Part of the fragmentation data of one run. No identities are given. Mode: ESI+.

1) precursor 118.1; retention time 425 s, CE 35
73.0:100 72.1:27

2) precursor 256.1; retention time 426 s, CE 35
124.1:100 125.0:30 155.1:3

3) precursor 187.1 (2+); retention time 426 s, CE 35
155.4:100 178.4:43 141.3:7 156.2:3

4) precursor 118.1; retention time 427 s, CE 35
72.0:100 73.0:21

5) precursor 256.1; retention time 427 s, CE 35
124.0:100 155.1:4

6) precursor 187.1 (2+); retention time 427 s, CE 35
155.4:100 178.4:44 141.3:7

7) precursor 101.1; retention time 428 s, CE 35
83.0:100 55.0:30 71.0:28 73.1:12 59.0:5 57.1:3

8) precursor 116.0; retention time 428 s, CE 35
72.1:100 73.1:19

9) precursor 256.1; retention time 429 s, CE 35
124.0:100 155.0:4

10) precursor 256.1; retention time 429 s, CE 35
124.0:100 125.0:45 155.1:4 195.9:3 156.1:2 239.1:2

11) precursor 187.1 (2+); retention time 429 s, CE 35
155.4:100 178.4:42 156.2:5 141.1:5 141.9:3 179.2:3

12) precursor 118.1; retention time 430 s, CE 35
72.0:100 73.0:19

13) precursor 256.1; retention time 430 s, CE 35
124.0:100 155.1:3

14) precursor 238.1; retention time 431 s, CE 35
220.1:100 202.1:24 221.0:4 180.0:2

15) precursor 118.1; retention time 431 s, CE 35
73.0:100 72.2:29

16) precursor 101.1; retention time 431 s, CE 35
83.0:100 71.0:29 55.0:29 73.1:9 59.0:4 57.1:4

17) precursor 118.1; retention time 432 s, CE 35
72.0:100 73.0:19

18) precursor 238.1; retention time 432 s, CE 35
220.0:100 202.1:24 221.1:3 180.1:2

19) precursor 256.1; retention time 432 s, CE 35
124.1:100 155.1:3

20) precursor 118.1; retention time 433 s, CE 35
73.0:100 72.1:29

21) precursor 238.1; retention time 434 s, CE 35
220.1:100 221.1:29 202.1:25 203.1:9 120.0:3 180.1:3

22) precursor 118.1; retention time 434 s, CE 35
72.1:100

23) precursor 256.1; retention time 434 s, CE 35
124.0:100 155.1:3

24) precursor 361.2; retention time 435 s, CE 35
343.7:100 325.9:70 302.2:12 325.2:11 307.8:10 342.6:9 315.2:7 301.3:7 271.1:7 246.2:7

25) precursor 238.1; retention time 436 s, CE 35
220.0:100 221.1:29 202.1:28 203.1:8 180.1:2 120.1:2

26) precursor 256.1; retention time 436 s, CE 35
124.0:100 155.1:3

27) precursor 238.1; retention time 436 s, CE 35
221.0:100 203.1:24 222.1:3

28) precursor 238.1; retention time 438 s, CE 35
220.1:100 221.0:29 202.0:26 203.1:9 180.0:3 120.0:2

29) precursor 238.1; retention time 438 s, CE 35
221.0:100 203.1:24 222.1:3 181.1:3

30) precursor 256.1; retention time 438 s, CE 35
124.0:100 155.1:3

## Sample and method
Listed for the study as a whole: Physcomitrium patens, blank sample
Acquired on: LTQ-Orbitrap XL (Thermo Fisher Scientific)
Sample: organism: Physcomitrium patens; tissue: gametophore; treatment: 14C treatment; strain: Gransden
Study: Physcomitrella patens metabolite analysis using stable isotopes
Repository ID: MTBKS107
